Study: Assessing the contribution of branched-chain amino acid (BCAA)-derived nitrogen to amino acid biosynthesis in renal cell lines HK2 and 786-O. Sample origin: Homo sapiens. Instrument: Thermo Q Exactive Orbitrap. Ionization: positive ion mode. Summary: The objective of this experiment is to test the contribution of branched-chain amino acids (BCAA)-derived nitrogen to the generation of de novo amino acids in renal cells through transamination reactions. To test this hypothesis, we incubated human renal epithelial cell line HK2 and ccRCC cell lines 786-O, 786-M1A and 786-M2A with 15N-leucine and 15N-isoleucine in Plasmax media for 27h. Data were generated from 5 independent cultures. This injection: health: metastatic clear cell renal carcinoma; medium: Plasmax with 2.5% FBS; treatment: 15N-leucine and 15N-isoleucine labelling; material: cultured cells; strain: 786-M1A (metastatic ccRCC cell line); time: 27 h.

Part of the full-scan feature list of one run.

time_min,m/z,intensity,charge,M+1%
10.77,394.351,2.5e5,-,-
10.77,173.020,1.9e5,-,-
10.77,97.039,1.9e5,-,-
10.77,87.044,1.7e5,-,-
10.77,242.058,1.3e5,-,-
10.77,138.066,1.2e5,-,-
10.79,244.165,6.6e5,-,-
10.79,112.050,4.8e5,-,-
10.79,270.147,4.2e5,-,-
10.79,260.026,3.7e5,-,-
10.79,344.064,3.6e5,-,-
10.79,195.002,2.6e5,-,-
10.79,423.181,2.2e5,-,-
10.79,313.174,2.2e5,-,-
10.79,384.547,2.0e5,-,-
10.81,449.131,1.0e6,1,13
10.81,272.171,8.3e5,-,-
10.81,140.010,3.8e5,-,-
10.81,306.180,1.8e5,-,-
10.81,521.175,1.8e5,-,-
10.81,249.095,1.7e5,-,-
10.81,168.068,1.4e5,-,-
10.81,189.123,1.4e5,-,-
10.83,133.073,9.0e5,-,-
10.83,114.066,6.4e5,-,-
10.83,120.065,5.2e5,-,-
10.83,104.107,5.1e5,-,-
10.83,191.110,3.9e5,-,-
10.83,169.058,3.6e5,-,-
10.83,158.080,2.4e5,-,-
10.83,99.055,2.1e5,-,-
10.83,129.065,2.1e5,-,-
10.83,239.148,2.0e5,-,-
10.83,212.123,1.9e5,-,-
10.83,212.008,1.9e5,-,-
10.83,438.200,1.6e5,-,-
10.83,95.060,1.6e5,-,-
10.83,273.167,1.6e5,-,-
10.83,213.159,1.5e5,-,-
10.83,165.113,1.5e5,-,-
10.83,157.073,1.3e5,-,-
10.85,135.047,4.2e5,-,-
10.85,113.070,4.1e5,-,-
10.85,215.093,3.6e5,-,-
10.85,212.081,3.0e5,-,-
10.85,107.070,1.5e5,-,-
10.85,195.083,1.1e5,-,-
10.87,315.157,1.1e6,-,-
10.87,212.127,3.9e5,-,-
10.87,212.061,3.2e5,-,-
10.87,347.042,2.1e5,-,-
10.87,374.035,1.7e5,-,-
10.87,400.243,1.6e5,-,-
10.87,367.120,1.5e5,-,-
10.87,401.194,1.2e5,-,-
10.87,300.200,1.1e5,-,-
10.87,116.107,9.9e4,-,-
10.87,212.117,9.6e4,-,-
10.87,250.118,9.5e4,-,-
10.89,342.201,1.7e5,-,-
10.89,111.055,1.3e5,-,-
10.92,333.176,4.0e5,-,-
10.92,219.097,3.9e5,-,-
10.92,242.076,1.8e5,-,-
10.92,117.031,1.7e5,-,-
10.92,164.091,1.5e5,-,-
10.92,220.094,1.1e5,-,-
10.94,116.034,7.6e5,-,-
10.94,158.092,2.3e5,-,-
10.94,254.044,1.7e5,-,-
10.94,131.081,1.3e5,-,-
10.94,217.154,1.1e5,-,-
10.94,84.063,1.1e5,-,-
10.96,387.189,1.1e6,1,14
10.96,178.008,8.3e5,-,-
10.96,133.097,5.0e5,-,-
10.96,89.036,3.7e5,-,-
10.96,160.073,2.9e5,-,-
10.96,141.065,2.7e5,-,-
10.96,157.060,2.7e5,-,-
10.96,175.071,2.2e5,-,-
10.96,166.097,2.1e5,-,-
10.96,351.197,1.9e5,-,-
10.96,354.283,1.6e5,-,-
10.96,156.026,1.3e5,-,-
10.96,414.195,1.2e5,-,-
10.96,369.179,1.0e5,-,-
10.96,112.087,1.0e5,-,-
10.98,200.102,9.7e5,1,12
10.98,177.100,8.5e5,-,-
10.98,88.075,7.1e5,-,-
10.98,115.086,5.5e5,-,-
10.98,179.005,2.9e5,-,-
10.98,144.065,2.9e5,-,-
10.98,333.027,2.7e5,-,-
10.98,391.192,2.5e5,-,-
10.98,355.009,2.4e5,-,-
10.98,130.097,2.3e5,-,-
10.98,610.181,2.1e5,-,-
10.98,334.024,1.9e5,-,-
10.98,373.179,1.9e5,-,-
10.98,322.153,1.7e5,-,-
10.98,316.160,1.6e5,-,-
10.98,228.268,1.5e5,-,-
10.98,220.066,1.4e5,-,-
10.98,151.111,1.3e5,-,-
10.98,570.455,1.2e5,-,-
10.98,89.059,1.2e5,-,-
10.98,111.074,1.1e5,-,-
10.98,109.064,1.0e5,-,-
11.00,114.055,4.7e5,-,-
11.00,246.109,4.5e5,-,-
11.00,125.107,2.0e5,-,-
11.00,189.178,1.4e5,-,-
11.00,188.127,1.1e5,-,-
11.02,246.155,3.6e5,-,-
11.02,139.050,1.8e5,-,-
11.02,199.081,1.6e5,-,-
11.02,432.067,1.3e5,-,-
11.02,98.060,8.6e4,-,-
11.04,350.325,1.5e5,-,-
11.04,146.027,1.0e5,-,-
11.04,168.122,9.7e4,-,-
11.04,277.094,8.1e4,-,-
11.06,285.118,3.6e5,-,-
11.06,192.032,3.3e5,-,-
11.06,360.149,1.7e5,-,-
11.06,148.079,1.4e5,-,-
11.06,199.990,1.3e5,-,-
11.06,336.309,1.3e5,-,-
11.06,470.142,1.0e5,-,-
11.06,212.179,9.9e4,-,-
11.06,176.129,9.1e4,-,-
11.06,349.065,8.9e4,-,-
11.08,409.171,9.0e5,1,16
11.08,220.181,2.2e5,-,-
11.08,462.145,1.5e5,-,-
11.08,246.078,1.4e5,-,-
11.08,412.112,1.2e5,-,-
11.11,162.112,4.4e5,-,-
11.11,146.165,3.7e5,-,-
11.11,280.091,3.2e5,-,-
11.11,214.006,1.2e5,-,-
11.11,239.982,8.4e4,-,-
11.11,161.091,8.3e4,-,-
11.13,98.984,7.6e5,-,-
11.13,142.122,1.7e5,-,-
11.13,199.143,1.1e5,-,-
11.13,218.149,1.1e5,-,-
11.13,363.186,1.1e5,-,-
11.13,86.096,1.0e5,-,-
11.15,538.161,1.4e5,-,-
11.15,261.159,1.1e5,-,-
11.15,157.097,1.1e5,-,-
11.17,365.104,7.6e5,-,-
11.17,184.048,3.9e5,-,-
11.17,576.191,3.6e5,1,26
11.17,568.182,1.6e5,-,-
11.17,512.414,1.1e5,-,-
11.17,137.983,1.1e5,-,-
11.17,173.080,1.1e5,-,-
11.17,154.086,9.1e4,-,-
11.17,225.122,9.1e4,-,-
11.17,213.159,8.3e4,-,-
11.17,131.117,8.1e4,-,-
11.19,98.984,8.3e5,-,-
11.19,156.041,7.2e5,-,-
11.19,184.061,3.4e5,-,-
11.19,155.117,1.3e5,-,-
11.19,173.092,1.2e5,-,-
11.19,461.137,1.0e5,-,-
11.19,142.116,8.7e4,-,-
11.21,184.052,1.4e5,-,-
11.21,86.096,1.2e5,-,-
11.21,656.249,1.1e5,-,-
11.21,235.153,1.0e5,-,-
11.23,185.070,5.2e5,-,-
11.23,139.050,1.5e5,-,-
11.23,496.419,1.3e5,-,-
11.23,452.393,1.3e5,-,-
11.23,125.090,1.3e5,-,-
11.23,366.107,1.2e5,-,-
11.23,183.101,1.2e5,-,-
11.23,247.165,1.1e5,-,-
11.23,134.081,1.1e5,-,-
11.23,112.069,1.1e5,-,-
11.23,367.138,1.0e5,-,-
11.23,167.106,9.7e4,-,-
11.23,375.197,9.2e4,-,-
11.23,256.058,9.1e4,-,-
11.25,417.141,5.6e5,-,-
11.25,284.031,4.4e5,-,-
11.25,222.028,2.2e5,-,-
11.25,405.198,2.0e5,-,-
11.25,427.152,1.8e5,-,-
11.25,245.149,1.6e5,-,-
11.25,129.077,1.5e5,-,-
11.25,380.336,1.4e5,-,-
11.25,245.185,1.1e5,-,-
11.25,210.169,1.0e5,-,-
11.25,187.998,9.1e4,-,-
11.25,268.153,8.9e4,-,-
11.25,202.107,8.8e4,-,-
11.25,339.619,8.3e4,-,-
11.27,340.027,1.8e5,-,-
11.27,232.094,1.2e5,-,-
11.29,184.095,2.4e5,-,-
11.29,537.164,2.1e5,-,-
11.29,336.139,2.0e5,-,-
11.29,228.036,2.0e5,-,-
11.29,184.002,1.7e5,-,-
11.29,212.032,1.3e5,-,-
11.29,389.110,1.2e5,-,-
11.31,124.999,3.1e5,-,-
11.31,184.101,2.8e5,-,-
11.31,232.039,2.6e5,-,-
11.31,395.160,2.6e5,-,-
11.31,252.048,2.4e5,-,-
11.31,184.058,2.1e5,-,-
11.31,263.049,1.8e5,-,-
11.31,184.091,1.6e5,-,-
11.31,271.103,1.5e5,-,-
11.31,358.120,1.4e5,-,-
11.31,268.029,1.1e5,-,-
11.31,268.892,1.0e5,-,-
11.34,184.079,7.0e5,-,-
11.34,231.097,6.0e5,-,-
11.34,207.058,2.6e5,-,-
11.34,306.253,1.7e5,-,-
11.34,173.020,1.5e5,-,-
11.34,468.388,1.4e5,-,-
11.34,611.182,1.3e5,-,-
11.34,276.166,1.2e5,-,-
11.34,143.081,1.1e5,-,-
11.34,103.086,1.1e5,-,-
11.34,614.481,8.4e4,-,-
11.36,184.047,4.8e5,-,-
11.36,255.064,1.7e5,-,-
11.36,335.156,1.6e5,-,-
11.36,205.081,1.2e5,-,-
11.36,302.146,8.7e4,-,-
11.38,184.065,7.8e5,-,-
11.38,184.066,7.4e5,-,-
11.38,88.075,7.1e5,-,-
11.38,184.105,1.2e5,-,-
11.38,308.885,1.1e5,-,-
11.38,158.173,1.0e5,-,-
11.38,261.159,1.0e5,-,-
11.38,334.000,9.8e4,-,-
11.38,174.112,9.7e4,-,-
11.40,86.096,1.5e5,-,-
11.40,101.109,1.4e5,-,-
11.40,170.096,1.2e5,-,-
11.40,197.153,8.3e4,-,-
11.42,100.115,1.8e5,-,-
11.42,141.138,1.7e5,-,-
11.42,198.185,1.5e5,-,-
11.42,221.138,8.1e4,-,-
11.44,438.377,2.8e5,-,-
11.44,284.170,1.5e5,-,-
11.44,311.199,1.3e5,-,-
11.44,276.118,1.2e5,-,-
11.44,274.909,1.1e5,-,-
11.44,282.117,9.8e4,-,-
11.46,222.169,2.0e5,-,-
11.46,212.080,1.5e5,-,-
11.46,610.230,1.3e5,-,-
11.46,252.966,8.4e4,-,-
11.46,402.079,8.1e4,-,-
11.48,190.992,2.7e5,-,-
11.48,212.974,1.6e5,-,-
11.48,191.065,1.1e5,-,-
11.48,234.039,9.5e4,-,-
11.48,184.039,9.3e4,-,-
11.48,333.187,8.7e4,-,-
11.50,275.102,8.5e5,1,15
11.50,214.968,1.3e5,-,-
11.50,241.030,1.3e5,-,-
11.50,260.052,1.2e5,-,-
11.50,116.143,8.4e4,-,-
11.52,102.127,4.4e5,-,-
11.52,298.095,2.9e5,-,-
11.52,348.988,2.0e5,-,-
11.52,144.992,1.8e5,-,-
11.52,237.910,1.6e5,-,-
11.52,413.264,1.3e5,-,-
11.52,145.133,1.3e5,-,-
11.52,378.070,1.3e5,-,-
11.52,299.092,1.0e5,-,-
11.52,260.043,8.9e4,-,-
11.52,191.127,8.3e4,-,-
11.52,153.090,8.3e4,-,-
11.54,98.984,9.2e5,-,-
11.54,237.195,1.4e5,-,-
11.54,125.096,8.6e4,-,-
11.57,431.071,6.1e5,-,-
11.57,310.234,3.6e5,-,-
11.57,106.086,3.0e5,-,-
11.57,112.050,2.6e5,-,-
11.57,308.063,1.6e5,-,-
11.57,424.361,1.5e5,-,-
11.57,383.114,1.5e5,-,-
11.57,301.069,1.4e5,-,-
11.57,224.136,1.2e5,-,-
11.57,92.070,1.1e5,-,-
11.57,184.143,9.7e4,-,-
11.57,215.124,9.4e4,-,-
11.57,251.089,8.7e4,-,-
11.59,348.069,4.8e5,-,-
11.59,234.064,2.0e5,-,-
11.59,160.180,1.8e5,-,-
11.59,240.169,1.5e5,-,-
11.59,420.161,1.0e5,-,-
11.59,540.445,9.6e4,-,-
11.59,300.035,9.6e4,-,-
11.59,172.169,9.4e4,-,-
11.59,219.026,8.9e4,-,-
11.59,137.058,8.4e4,-,-
11.59,168.068,8.3e4,-,-
11.61,193.094,8.8e5,1,7
11.61,98.983,8.8e5,-,-
11.61,138.054,7.5e5,-,-
11.61,212.086,3.4e5,-,-
11.61,250.092,2.9e5,-,-
11.61,212.125,2.5e5,-,-
11.61,364.120,2.0e5,-,-
11.61,168.065,1.9e5,-,-
11.61,178.058,1.9e5,-,-
11.61,215.163,1.6e5,-,-
11.61,349.066,1.5e5,-,-
11.61,245.060,1.4e5,-,-
11.61,145.097,1.4e5,-,-
11.61,220.169,1.4e5,-,-
11.61,128.106,1.3e5,-,-
11.61,234.112,1.2e5,-,-
11.61,140.021,1.1e5,-,-
11.61,150.037,1.0e5,-,-
11.61,228.122,9.6e4,-,-
11.61,304.299,9.4e4,-,-
11.61,188.091,8.9e4,-,-
11.61,187.080,8.6e4,-,-
11.63,422.034,5.7e5,-,-
11.63,652.050,3.4e5,1,39
11.63,405.008,3.1e5,-,-
11.63,144.065,2.3e5,-,-
11.63,199.083,1.9e5,-,-
11.63,218.061,1.4e5,-,-
11.63,143.106,1.1e5,-,-
11.63,152.128,9.0e4,-,-
11.65,625.113,1.1e6,1,36
11.65,630.068,8.1e5,1,33
11.65,122.081,1.9e5,-,-
11.65,216.013,1.4e5,-,-
11.65,423.032,9.4e4,-,-
11.65,228.083,8.8e4,-,-
11.65,260.196,8.4e4,-,-
11.67,104.106,4.6e5,-,-
11.67,234.024,2.1e5,-,-
11.67,674.031,2.1e5,1,44
11.67,234.066,1.8e5,-,-
11.67,408.367,1.1e5,-,-
11.67,126.054,9.1e4,-,-
11.69,237.169,1.4e5,-,-
11.69,237.995,9.8e4,-,-
11.69,261.158,8.3e4,-,-
11.71,262.150,8.4e4,-,-
11.73,98.984,7.9e5,-,-
11.73,215.023,1.3e5,-,-
11.73,143.039,9.6e4,-,-
11.73,427.152,8.4e4,-,-
11.73,172.152,8.1e4,-,-
11.75,324.058,4.1e5,-,-
11.75,212.126,1.8e5,-,-
11.75,184.099,1.7e5,-,-
11.75,292.101,1.4e5,-,-
11.75,338.265,1.3e5,-,-
11.75,254.172,9.3e4,-,-
11.75,212.060,8.8e4,-,-
11.78,615.152,2.9e5,1,33
11.78,155.106,9.8e4,-,-
11.80,274.091,1.8e5,-,-
11.82,374.856,9.8e4,-,-
11.84,162.112,5.3e5,-,-
11.84,86.096,3.8e5,-,-
11.84,133.080,1.7e5,-,-
11.84,104.115,8.6e4,-,-
11.86,98.984,7.6e5,-,-
11.86,146.165,5.5e5,-,-
11.86,168.945,1.7e5,-,-
11.86,350.986,1.5e5,-,-
11.86,203.222,1.5e5,-,-
11.86,308.884,1.1e5,-,-
11.86,203.955,9.7e4,-,-
11.86,144.927,9.5e4,-,-
11.86,162.928,9.4e4,-,-
11.86,112.086,9.3e4,-,-
11.86,210.169,8.8e4,-,-
11.88,202.921,3.6e5,-,-
11.88,268.892,2.0e5,-,-
11.88,274.909,1.9e5,-,-
